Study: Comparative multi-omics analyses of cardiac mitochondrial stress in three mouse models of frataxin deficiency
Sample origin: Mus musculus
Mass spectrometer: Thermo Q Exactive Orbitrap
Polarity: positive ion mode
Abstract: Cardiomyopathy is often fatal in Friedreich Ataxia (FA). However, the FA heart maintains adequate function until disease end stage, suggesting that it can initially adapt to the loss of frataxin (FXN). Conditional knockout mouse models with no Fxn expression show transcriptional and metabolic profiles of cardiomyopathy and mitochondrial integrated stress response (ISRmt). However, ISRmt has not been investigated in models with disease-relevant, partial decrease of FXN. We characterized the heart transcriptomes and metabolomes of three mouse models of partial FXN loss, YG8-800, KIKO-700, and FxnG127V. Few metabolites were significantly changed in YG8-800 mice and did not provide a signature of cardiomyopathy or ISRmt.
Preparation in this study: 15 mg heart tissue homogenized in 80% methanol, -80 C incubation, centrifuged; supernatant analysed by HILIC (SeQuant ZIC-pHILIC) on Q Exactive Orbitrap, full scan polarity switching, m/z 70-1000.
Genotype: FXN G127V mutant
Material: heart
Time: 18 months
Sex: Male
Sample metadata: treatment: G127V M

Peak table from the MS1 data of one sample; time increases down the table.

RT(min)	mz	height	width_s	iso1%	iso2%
10.03	395.219	1.2e5	12	-	-
10.03	853.960	1.2e5	13	-	-
10.05	126.055	2.0e5	214	-	-
10.05	721.889	1.7e5	6	-	-
10.05	155.062	1.5e5	27	-	-
10.05	492.235	1.1e5	11	-	-
10.05	929.984	1.1e5	16	-	-
10.05	127.087	8.6e4	85	-	-
10.07	245.136	1.3e5	12	-	-
10.07	286.132	1.3e5	13	-	-
10.09	112.051	2.7e5	69	-	-
10.09	325.154	1.1e5	10	-	-
10.11	127.032	2.2e5	16	-	-
10.11	132.119	1.6e5	18	-	-
10.11	231.094	1.2e5	20	-	-
10.11	228.080	8.9e4	4	-	-
10.11	995.018	8.5e4	17	-	-
10.13	114.062	2.7e5	10	-	-
10.13	184.090	2.5e5	17	-	-
10.13	623.304	1.8e5	12	16	-
10.13	128.045	1.4e5	57	-	-
10.13	389.346	1.2e5	20	-	-
10.13	199.181	1.1e5	33	-	-
10.15	128.071	1.5e5	237	-	-
10.15	645.286	1.2e5	6	-	-
10.15	201.117	9.8e4	18	-	-
10.15	377.179	7.8e4	9	-	-
10.15	116.107	7.0e4	10	-	-
10.15	91.052	6.7e4	15	-	-
10.17	114.071	2.9e5	10	-	-
10.17	287.146	1.3e5	11	-	-
10.17	514.218	1.2e5	5	-	-
10.17	188.102	1.1e5	17	-	-
10.17	126.066	1.1e5	16	-	-
10.17	97.076	9.9e4	46	-	-
10.17	132.109	9.6e4	7	-	-
10.17	199.039	9.0e4	15	-	-
10.17	440.185	8.4e4	5	-	-
10.17	438.180	8.2e4	6	-	-
10.17	374.163	7.9e4	7	-	-
10.17	420.151	7.7e4	7	-	-
10.17	456.163	7.4e4	6	-	-
10.17	259.191	7.0e4	4	-	-
10.17	759.222	6.3e4	9	-	-
10.17	590.253	6.0e4	6	-	-
10.19	176.041	2.0e5	10	-	-
10.19	307.110	1.5e5	9	-	-
10.19	154.005	1.1e5	14	-	-
10.19	459.184	6.9e4	6	-	-
10.19	185.022	6.7e4	14	-	-
10.19	288.149	6.7e4	6	-	-
10.19	373.322	6.6e4	7	-	-
10.19	143.118	6.3e4	12	-	-
10.19	300.098	3.8e4	7	-	-
10.19	284.120	3.4e4	5	-	-
10.21	481.167	1.9e5	7	-	-
10.21	215.223	1.9e5	17	-	-
10.21	187.109	1.8e5	17	-	-
10.21	164.030	1.2e5	5	-	-
10.21	272.018	1.2e5	11	-	-
10.21	309.069	1.1e5	5	-	-
10.21	203.223	1.1e5	12	-	-
10.21	405.129	1.0e5	6	-	-
10.21	457.169	9.9e4	7	-	-
10.21	135.055	8.1e4	17	-	-
10.21	238.067	8.0e4	7	-	-
10.21	400.110	7.4e4	5	-	-
10.21	244.061	6.9e4	6	-	-
10.21	242.099	5.7e4	5	-	-
10.21	228.054	2.3e4	5	-	-
10.24	200.041	2.4e5	6	-	-
10.24	114.062	2.2e5	11	-	-
10.24	213.072	2.1e5	9	-	-
10.24	291.022	1.8e5	7	-	-
10.24	140.011	1.1e5	10	-	-
10.24	156.070	1.1e5	7	-	-
10.24	229.050	9.2e4	9	-	-
10.24	222.005	8.5e4	9	-	-
10.24	156.083	8.0e4	11	-	-
10.24	254.045	7.6e4	6	-	-
10.24	258.076	7.1e4	7	-	-
10.24	274.060	6.0e4	5	-	-
10.24	150.058	5.3e4	10	-	-
10.24	90.059	4.4e4	5	-	-
10.26	234.077	1.9e5	7	-	-
10.26	162.076	1.2e5	13	-	-
10.26	268.052	1.1e5	6	-	-
10.26	164.067	9.1e4	11	-	-
10.26	354.285	9.0e4	15	-	-
10.26	155.082	6.8e4	16	-	-
10.26	251.032	6.1e4	6	-	-
10.26	142.123	5.6e4	11	-	-
10.26	536.166	5.5e4	28	-	-
10.26	111.092	4.1e4	21	-	-
10.26	104.992	4.0e4	15	-	-
10.26	160.097	3.9e4	9	-	-
10.28	157.074	1.9e5	17	-	-
10.28	230.027	1.1e5	5	-	-
10.28	180.087	6.9e4	12	-	-
10.28	356.078	6.0e4	5	-	-
